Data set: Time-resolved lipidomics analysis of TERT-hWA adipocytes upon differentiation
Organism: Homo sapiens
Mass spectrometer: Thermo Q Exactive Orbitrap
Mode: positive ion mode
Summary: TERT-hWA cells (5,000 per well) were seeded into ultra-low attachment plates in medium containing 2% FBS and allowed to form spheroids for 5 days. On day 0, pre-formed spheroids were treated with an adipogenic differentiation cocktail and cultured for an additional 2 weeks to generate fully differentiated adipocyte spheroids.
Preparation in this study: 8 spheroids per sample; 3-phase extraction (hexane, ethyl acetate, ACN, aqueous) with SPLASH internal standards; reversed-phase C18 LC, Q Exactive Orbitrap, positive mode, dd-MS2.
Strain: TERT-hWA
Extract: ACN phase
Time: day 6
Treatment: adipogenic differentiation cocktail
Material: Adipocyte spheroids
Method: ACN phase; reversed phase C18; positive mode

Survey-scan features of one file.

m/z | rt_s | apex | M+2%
369.3478 | 100 | 1.2e5 | -
251.2006 | 100 | 7.0e4 | -
330.1702 | 100 | 6.8e4 | -
415.1064 | 100 | 3.8e4 | -
261.2217 | 100 | 3.6e4 | -
289.1786 | 100 | 3.6e4 | -
477.0969 | 100 | 3.5e4 | -
400.3065 | 100 | 2.3e4 | -
280.8906 | 100 | 2.3e4 | -
474.7723 | 100 | 1.9e4 | -
357.1474 | 103 | 1.1e5 | -
372.2748 | 103 | 8.0e4 | -
288.2536 | 103 | 7.7e4 | -
412.3061 | 103 | 4.7e4 | -
310.2373 | 103 | 4.0e4 | -
286.2743 | 103 | 3.8e4 | -
425.1350 | 103 | 3.6e4 | -
290.2329 | 103 | 3.3e4 | -
284.2223 | 103 | 2.9e4 | -
343.2592 | 105 | 9.2e4 | -
314.3055 | 105 | 5.0e4 | -
298.2744 | 105 | 3.3e4 | -
256.3002 | 105 | 3.3e4 | -
326.2326 | 105 | 2.6e4 | -
267.9178 | 105 | 1.8e4 | -
489.3579 | 108 | 1.3e5 | -
507.3697 | 108 | 1.3e5 | -
416.2681 | 108 | 1.1e5 | -
620.4376 | 108 | 8.1e4 | -
616.4638 | 108 | 5.5e4 | -
368.3162 | 108 | 4.8e4 | -
345.2401 | 108 | 4.6e4 | -
347.2558 | 108 | 4.2e4 | -
334.2742 | 108 | 3.9e4 | -
319.2848 | 108 | 3.0e4 | -
504.3207 | 111 | 1.5e5 | -
324.2534 | 111 | 1.1e5 | -
576.4115 | 111 | 1.1e5 | -
289.2163 | 111 | 6.7e4 | -
542.3250 | 111 | 6.1e4 | -
416.8129 | 111 | 5.1e4 | -
322.2733 | 111 | 3.2e4 | -
291.2317 | 111 | 3.2e4 | -
339.2526 | 111 | 2.7e4 | -
394.2960 | 111 | 2.5e4 | -
273.8614 | 111 | 2.5e4 | -
271.2059 | 111 | 2.4e4 | -
285.1311 | 111 | 2.2e4 | -
284.2071 | 111 | 2.2e4 | -
532.3850 | 113 | 1.3e5 | -
310.2016 | 113 | 8.5e4 | -
265.1439 | 113 | 8.5e4 | -
352.2484 | 113 | 6.7e4 | -
528.4112 | 113 | 5.8e4 | -
746.5274 | 113 | 4.7e4 | -
366.2642 | 113 | 4.1e4 | -
399.1786 | 113 | 3.8e4 | -
366.8071 | 113 | 3.3e4 | -
338.2323 | 113 | 3.1e4 | -
382.8374 | 113 | 2.7e4 | -
368.8098 | 113 | 2.7e4 | -
481.3572 | 113 | 2.5e4 | -
406.2447 | 113 | 2.0e4 | -
288.9222 | 116 | 1.3e5 | -
488.3590 | 116 | 1.3e5 | -
281.1731 | 116 | 1.0e5 | -
484.3851 | 116 | 7.3e4 | -
318.3007 | 116 | 6.9e4 | -
276.2173 | 116 | 6.1e4 | -
702.5004 | 116 | 5.6e4 | -
374.3269 | 116 | 3.8e4 | -
296.8628 | 116 | 2.7e4 | -
392.2654 | 116 | 2.4e4 | -
554.7856 | 116 | 2.3e4 | -
269.1941 | 116 | 2.3e4 | -
644.8327 | 116 | 1.9e4 | -
273.1850 | 119 | 1.5e5 | -
444.3326 | 119 | 1.4e5 | -
320.2585 | 119 | 1.1e5 | -
318.2430 | 119 | 9.2e4 | -
658.4747 | 119 | 8.4e4 | -
440.3590 | 119 | 7.2e4 | -
362.8533 | 119 | 4.8e4 | -
296.2586 | 119 | 2.5e4 | -
420.8248 | 119 | 2.2e4 | -
301.9004 | 119 | 1.9e4 | -
614.4482 | 121 | 1.2e5 | -
400.3065 | 121 | 1.2e5 | -
396.3326 | 121 | 8.0e4 | -
317.2099 | 121 | 2.5e4 | -
429.1220 | 121 | 2.1e4 | -
398.2906 | 124 | 1.4e5 | -
275.2373 | 124 | 1.1e5 | -
338.3056 | 124 | 1.0e5 | -
362.8660 | 124 | 4.7e4 | -
372.3110 | 124 | 4.5e4 | -
257.1900 | 124 | 2.5e4 | -
300.8223 | 124 | 2.3e4 | -
356.3162 | 124 | 1.8e4 | -
352.3061 | 127 | 1.2e5 | -
